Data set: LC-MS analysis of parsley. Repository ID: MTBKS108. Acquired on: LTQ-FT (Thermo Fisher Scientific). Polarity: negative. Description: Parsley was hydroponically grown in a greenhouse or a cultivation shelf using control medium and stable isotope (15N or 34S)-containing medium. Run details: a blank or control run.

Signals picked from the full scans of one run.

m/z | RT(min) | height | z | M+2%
614.1799 | 16.70 | 1.1e3 | - | -
552.7632 | 16.70 | 9.7e2 | - | -
789.6582 | 16.70 | 7.0e2 | - | -
690.9414 | 16.79 | 9.5e2 | - | -
552.7559 | 16.79 | 7.9e2 | - | -
1105.5017 | 16.83 | 7.2e2 | - | -
235.9261 | 16.88 | 1.1e3 | - | -
614.1561 | 16.92 | 1.0e3 | - | -
690.9236 | 16.92 | 9.8e2 | - | -
190.9281 | 16.92 | 7.5e2 | - | -
614.1860 | 17.14 | 1.1e3 | - | -
552.7698 | 17.14 | 8.8e2 | - | -
614.1966 | 17.22 | 1.1e3 | - | -
690.9674 | 17.22 | 9.4e2 | - | -
1381.8645 | 17.47 | 7.3e2 | - | -
1105.5032 | 17.52 | 7.3e2 | - | -
299.0204 | 17.69 | 1.1e3 | - | -
614.1912 | 17.82 | 9.0e2 | - | -
552.7782 | 17.90 | 1.0e3 | - | -
690.9745 | 17.94 | 1.1e3 | - | -
789.6834 | 17.94 | 7.6e2 | - | -
235.9260 | 17.99 | 8.5e2 | - | -
614.2060 | 18.07 | 1.0e3 | - | -
614.1669 | 18.25 | 1.1e3 | - | -
690.9383 | 18.25 | 1.0e3 | - | -
552.7532 | 18.25 | 8.6e2 | - | -
789.6395 | 18.25 | 7.3e2 | - | -
1105.5142 | 18.29 | 7.1e2 | - | -
690.9420 | 18.42 | 1.1e3 | - | -
614.1762 | 18.59 | 1.1e3 | - | -
690.9451 | 18.59 | 9.4e2 | - | -
789.6517 | 18.59 | 6.9e2 | - | -
690.9326 | 18.98 | 1.1e3 | - | -
614.1574 | 19.10 | 9.7e2 | - | -
235.9261 | 19.10 | 9.0e2 | - | -
614.1527 | 19.15 | 9.7e2 | - | -
690.9211 | 19.15 | 9.5e2 | - | -
552.7400 | 19.15 | 7.7e2 | - | -
1381.8123 | 19.15 | 7.0e2 | - | -
614.1386 | 19.28 | 1.1e3 | - | -
